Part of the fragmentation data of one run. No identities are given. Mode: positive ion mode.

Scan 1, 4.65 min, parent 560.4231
abundant (>25%):
560.420
less abundant (5-25%):
88.113
low abundance (<5%):
287.048 543.430

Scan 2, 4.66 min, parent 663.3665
abundant (>25%):
184.074 185.076 621.326
less abundant (5-25%):
124.992 186.076 335.174 400.965 401.970 540.076 565.249 607.410 622.322 643.259 643.299 645.499
low abundance (<5%):
185.089 223.041 540.055

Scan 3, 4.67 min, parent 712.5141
abundant (>25%):
88.113 621.313 712.510
less abundant (5-25%):
89.117 184.074 624.328 643.297 644.278 663.516 668.452 694.359 695.457 708.424
low abundance (<5%):
89.127 565.229 644.314

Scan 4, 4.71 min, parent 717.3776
abundant (>25%):
717.379
less abundant (5-25%):
97.077 184.073
low abundance (<5%):
414.311 487.332 554.426 555.509 621.308 659.229 659.274 681.229 681.514 682.509 699.552 700.360

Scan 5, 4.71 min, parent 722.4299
abundant (>25%):
621.310 722.424
less abundant (5-25%):
102.128 509.182 565.247

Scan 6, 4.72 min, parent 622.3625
abundant (>25%):
454.126 509.184 510.188 566.250
less abundant (5-25%):
215.143 223.052 224.055 271.205 272.209 279.114 280.118 335.176 336.180 434.157 453.122 565.245
low abundance (<5%):
397.059 433.153

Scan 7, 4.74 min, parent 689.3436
abundant (>25%):
689.342
less abundant (5-25%):
69.047 627.317 629.313 629.337
low abundance (<5%):
184.072 185.070 621.323 646.330

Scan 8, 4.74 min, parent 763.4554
abundant (>25%):
143.154 703.301 763.452
less abundant (5-25%):
143.117 184.071 621.291 621.314 643.300 722.278
low abundance (<5%):
142.136 143.082 509.161 622.514 643.267 703.344 704.314 728.154 745.576

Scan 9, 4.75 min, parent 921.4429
abundant (>25%):
643.289 921.440
less abundant (5-25%):
301.140
low abundance (<5%):
861.283

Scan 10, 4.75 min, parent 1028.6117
abundant (>25%):
621.308 638.333
less abundant (5-25%):
509.183 565.248 1028.610
low abundance (<5%):
391.281

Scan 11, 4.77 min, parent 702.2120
abundant (>25%):
341.018 355.071 371.102 429.089 445.120 702.213
less abundant (5-25%):
223.063 266.999 281.051 297.082 667.174
low abundance (<5%):
207.032 315.093 519.139 643.293 644.296 651.144 685.187

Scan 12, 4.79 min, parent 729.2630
abundant (>25%):
628.330 643.287 644.294 685.292 729.259
less abundant (5-25%):
109.077 184.080 341.180 478.323 627.306 669.339 685.326 688.226 711.451
low abundance (<5%):
627.359 669.377 683.288 720.979

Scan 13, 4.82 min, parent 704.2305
abundant (>25%):
223.064 281.050 341.019 343.016 355.070 356.070 357.070 371.101 372.103 373.099 429.087 430.091 431.087 445.118 446.122 447.120 644.293 669.175

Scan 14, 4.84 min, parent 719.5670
abundant (>25%):
719.563
less abundant (5-25%):
184.074 441.299 465.345 701.564
low abundance (<5%):
99.093 301.141 447.334 717.229

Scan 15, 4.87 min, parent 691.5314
abundant (>25%):
301.141 413.266 691.539
less abundant (5-25%):
71.062 184.073

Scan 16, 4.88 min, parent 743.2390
abundant (>25%):
743.237
less abundant (5-25%):
59.063
low abundance (<5%):
123.094 560.494 661.268 681.266 683.277 685.413 726.375

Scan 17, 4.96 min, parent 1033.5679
abundant (>25%):
413.267 643.291 1033.568
low abundance (<5%):
1030.213

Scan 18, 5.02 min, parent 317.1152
abundant (>25%):
317.117
less abundant (5-25%):
256.960 282.245
low abundance (<5%):
59.063 136.927 180.145 264.231 275.137 299.169

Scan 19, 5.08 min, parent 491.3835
abundant (>25%):
59.064 491.380
less abundant (5-25%):
100.113 101.113 418.240
low abundance (<5%):
459.403

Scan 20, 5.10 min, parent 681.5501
abundant (>25%):
622.477 681.549
less abundant (5-25%):
498.482 509.188 621.305
low abundance (<5%):
59.063 271.210 453.122 468.472 468.480 496.285 552.326 565.230 565.258 566.251 639.307 664.458 664.480

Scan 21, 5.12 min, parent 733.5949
abundant (>25%):
675.543
less abundant (5-25%):
184.073 733.594
low abundance (<5%):
455.315

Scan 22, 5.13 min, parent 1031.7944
abundant (>25%):
1031.786
less abundant (5-25%):
694.509
low abundance (<5%):
514.467 622.322 623.324 624.340 638.442 641.274 664.979 695.006 697.499 697.515 697.546 698.486 698.546 837.463 837.495 1028.450

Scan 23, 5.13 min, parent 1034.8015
abundant (>25%):
697.525
less abundant (5-25%):
413.274 638.443 643.303 644.291
low abundance (<5%):
414.259 514.448 514.465 643.279 644.327

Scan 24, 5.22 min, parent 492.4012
abundant (>25%):
102.129 492.402
less abundant (5-25%):
149.026 301.142 363.180 369.011 391.292
low abundance (<5%):
59.072 83.090 264.254 475.307

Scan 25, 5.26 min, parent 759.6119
abundant (>25%):
701.558
less abundant (5-25%):
184.073 759.606

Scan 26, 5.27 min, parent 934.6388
abundant (>25%):
934.632
less abundant (5-25%):
527.301 637.300 693.360 731.413 749.426
low abundance (<5%):
415.172 471.240 563.226 581.244 583.361 619.288 639.417 675.355 723.537 787.475 805.492 861.541

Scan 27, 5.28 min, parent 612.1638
abundant (>25%):
223.063 281.051 297.082 355.070 595.138 612.165
less abundant (5-25%):
207.033 267.001 299.060 373.085
low abundance (<5%):
191.006 265.023 280.167 371.092 371.107

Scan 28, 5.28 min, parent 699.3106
abundant (>25%):
184.075 421.341 421.365 516.461 640.460 640.475 682.395 697.521

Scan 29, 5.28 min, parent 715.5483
abundant (>25%):
707.558 715.546
less abundant (5-25%):
184.072 392.281 476.307 540.477 648.480 664.481 698.434 698.483 707.607
low abundance (<5%):
494.495

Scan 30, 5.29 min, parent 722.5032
abundant (>25%):
722.514
less abundant (5-25%):
621.314 664.486
low abundance (<5%):
101.106 102.122 102.129 184.073 540.477

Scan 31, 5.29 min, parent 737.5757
abundant (>25%):
184.071 737.581
less abundant (5-25%):
679.500
low abundance (<5%):
579.535 679.543

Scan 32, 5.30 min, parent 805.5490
abundant (>25%):
723.541 805.547
less abundant (5-25%):
414.269 540.485 664.460 723.580
low abundance (<5%):
184.072 185.073 413.267 415.266 540.507 664.496 787.548 787.597

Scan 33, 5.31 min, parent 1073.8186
abundant (>25%):
664.458 723.546 1073.808
less abundant (5-25%):
540.473 724.550
low abundance (<5%):
664.512

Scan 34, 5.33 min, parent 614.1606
abundant (>25%):
281.052 283.046 357.065 614.163
less abundant (5-25%):
207.030 223.064 225.061 282.051 297.080 298.084 299.079 355.072 356.067 373.089 597.133
low abundance (<5%):
209.028 224.062 267.008

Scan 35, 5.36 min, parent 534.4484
abundant (>25%):
534.454
less abundant (5-25%):
88.114 106.086 165.091 419.249 475.303 517.337
low abundance (<5%):
70.069 251.041 256.289 363.173 439.122

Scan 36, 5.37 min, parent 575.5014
abundant (>25%):
575.499
less abundant (5-25%):
149.021 205.079 206.088 279.165 280.161
low abundance (<5%):
59.064 150.025 279.151

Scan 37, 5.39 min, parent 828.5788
abundant (>25%):
184.073 810.589
low abundance (<5%):
185.073 645.478 672.417 769.459

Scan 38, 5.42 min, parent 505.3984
abundant (>25%):
59.063 505.393
less abundant (5-25%):
445.372

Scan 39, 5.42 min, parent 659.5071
abundant (>25%):
518.492 659.516
less abundant (5-25%):
500.470 500.493 641.492 641.505
low abundance (<5%):
262.245

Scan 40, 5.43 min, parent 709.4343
abundant (>25%):
709.427
low abundance (<5%):
59.064 88.115 488.489 489.475 507.491

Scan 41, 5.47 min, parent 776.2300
abundant (>25%):
355.070 371.099 776.231
less abundant (5-25%):
223.062 266.999 281.048 341.017 429.087 445.117 503.106 519.137 741.193
low abundance (<5%):
207.031 221.084 297.083 389.111 415.035 717.449

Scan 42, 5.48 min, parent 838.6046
abundant (>25%):
780.554 838.600
less abundant (5-25%):
184.074
low abundance (<5%):
820.610

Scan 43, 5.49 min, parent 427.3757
abundant (>25%):
185.119 297.246 410.392 410.417 427.382
less abundant (5-25%):
105.026 139.109 269.204 315.259 377.342
low abundance (<5%):
121.103 383.179

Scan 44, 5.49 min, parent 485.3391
abundant (>25%):
485.339
less abundant (5-25%):
59.062 468.421
low abundance (<5%):
85.104 467.332 467.349 468.445

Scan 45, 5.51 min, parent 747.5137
abundant (>25%):
184.073 301.140 469.362 689.559 747.523
low abundance (<5%):
469.317 729.588

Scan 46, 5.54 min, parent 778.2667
abundant (>25%):
281.050 283.048 341.017 343.015 355.069 356.069 357.068 371.100 372.098 373.098 429.088 431.086 445.120 446.120 447.117 505.102 743.193
less abundant (5-25%):
430.089

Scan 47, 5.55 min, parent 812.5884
abundant (>25%):
754.535 812.588
less abundant (5-25%):
184.073
low abundance (<5%):
752.521 794.606

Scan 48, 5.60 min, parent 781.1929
abundant (>25%):
184.072 781.197
less abundant (5-25%):
185.078 746.210
low abundance (<5%):
779.036

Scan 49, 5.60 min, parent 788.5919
abundant (>25%):
730.534 788.590
less abundant (5-25%):
184.072

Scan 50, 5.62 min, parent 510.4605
abundant (>25%):
510.459
less abundant (5-25%):
59.063 452.411 469.317 493.465
low abundance (<5%):
85.102 88.117 283.255 461.397 469.338 469.361 475.367 475.471 492.339 492.499 493.419 493.454

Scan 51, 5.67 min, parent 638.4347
abundant (>25%):
621.304 638.432
less abundant (5-25%):
509.178 509.198 565.251
low abundance (<5%):
88.114 279.112 453.116

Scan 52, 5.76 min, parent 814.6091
abundant (>25%):
756.551 814.601
less abundant (5-25%):
184.073

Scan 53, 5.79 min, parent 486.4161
abundant (>25%):
253.290 353.300 469.385 486.416
less abundant (5-25%):
71.088 99.119 169.197 183.208 199.093
low abundance (<5%):
85.101 85.109 99.082 101.021 101.034 127.162 141.162 155.179 211.238

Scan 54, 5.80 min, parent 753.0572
abundant (>25%):
184.073 703.571 725.556
less abundant (5-25%):
619.461 619.486 666.473 666.490 726.580 743.491
low abundance (<5%):
86.099 524.316 542.474 542.490 666.452 704.599 743.445 743.462 753.062

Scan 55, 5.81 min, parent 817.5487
abundant (>25%):
219.176 817.540
less abundant (5-25%):
744.468 758.563 759.555 759.588
low abundance (<5%):
179.107 184.073 186.077 519.263 632.342 688.353 688.383 698.418 744.446 758.518 800.533 806.546

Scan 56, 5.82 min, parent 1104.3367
abundant (>25%):
703.575 725.557 1104.335
less abundant (5-25%):
184.075 542.471 666.489 726.543 726.576 778.553 780.543 802.545
low abundance (<5%):
543.494 667.493 726.521 727.539 743.470

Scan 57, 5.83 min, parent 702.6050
abundant (>25%):
184.073 685.564
less abundant (5-25%):
308.308
low abundance (<5%):
125.004 667.522 685.538 702.606

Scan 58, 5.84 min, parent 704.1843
abundant (>25%):
184.072
less abundant (5-25%):
185.075
low abundance (<5%):
124.999 685.559 686.569

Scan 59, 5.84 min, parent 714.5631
abundant (>25%):
184.073 542.485 573.481 666.478 703.568
low abundance (<5%):
502.487 599.495

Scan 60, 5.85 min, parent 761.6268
abundant (>25%):
703.573
less abundant (5-25%):
184.073 761.622

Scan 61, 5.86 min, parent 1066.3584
abundant (>25%):
703.576 704.571 725.548
less abundant (5-25%):
184.071 666.465 704.609 726.553
low abundance (<5%):
542.510 705.593 725.515 782.574

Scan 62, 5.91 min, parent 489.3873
abundant (>25%):
177.096 429.372 489.391
less abundant (5-25%):
131.091 137.095 149.097 205.125 429.340 429.385
low abundance (<5%):
165.086

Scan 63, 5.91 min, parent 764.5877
abundant (>25%):
706.539
less abundant (5-25%):
184.072 623.501
low abundance (<5%):
579.527

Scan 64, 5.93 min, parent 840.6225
abundant (>25%):
782.567 840.619
less abundant (5-25%):
184.073

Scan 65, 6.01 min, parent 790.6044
abundant (>25%):
732.554 790.600
less abundant (5-25%):
184.073 369.350
low abundance (<5%):
404.387

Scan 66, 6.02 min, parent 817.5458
abundant (>25%):
184.073 806.574
less abundant (5-25%):
219.173 634.488 645.480 732.555 758.475 758.512 759.563 769.462 804.529 804.557 805.552
low abundance (<5%):
623.496 688.391 734.579 800.568 807.554

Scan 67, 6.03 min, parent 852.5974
abundant (>25%):
794.569
less abundant (5-25%):
184.073 627.539 652.529
low abundance (<5%):
669.584 754.520 807.558 834.578 834.604

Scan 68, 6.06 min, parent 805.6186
abundant (>25%):
184.072 805.621
less abundant (5-25%):
622.484 746.486
low abundance (<5%):
414.264 600.490 621.507 645.461 745.491 746.456 769.466 782.565 782.591 783.597 787.603 802.977 803.017 804.004

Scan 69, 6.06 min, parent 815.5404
abundant (>25%):
806.571 807.572
less abundant (5-25%):
184.073
low abundance (<5%):
757.550

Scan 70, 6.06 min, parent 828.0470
abundant (>25%):
645.484 769.479
less abundant (5-25%):
184.073 623.506 806.559 825.937 828.047

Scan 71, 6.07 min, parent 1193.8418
abundant (>25%):
1193.824
less abundant (5-25%):
751.589 752.568 752.597 828.533 828.585 829.532 829.572 830.548
low abundance (<5%):
732.561 751.535 751.570 754.540 829.560

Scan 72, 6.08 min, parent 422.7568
abundant (>25%):
367.195
less abundant (5-25%):
422.761
low abundance (<5%):
340.365 367.219 405.321 405.352

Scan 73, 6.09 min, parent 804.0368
abundant (>25%):
184.072 782.568 783.571 784.572
less abundant (5-25%):
185.079 621.488 745.484 778.565
low abundance (<5%):
185.070 219.176 413.256 744.441

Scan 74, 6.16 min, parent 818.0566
abundant (>25%):
759.571
less abundant (5-25%):
184.072 758.561 760.570
low abundance (<5%):
758.597 760.611

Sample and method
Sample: method: positive mode QTOF; run type: pooled QC
Title: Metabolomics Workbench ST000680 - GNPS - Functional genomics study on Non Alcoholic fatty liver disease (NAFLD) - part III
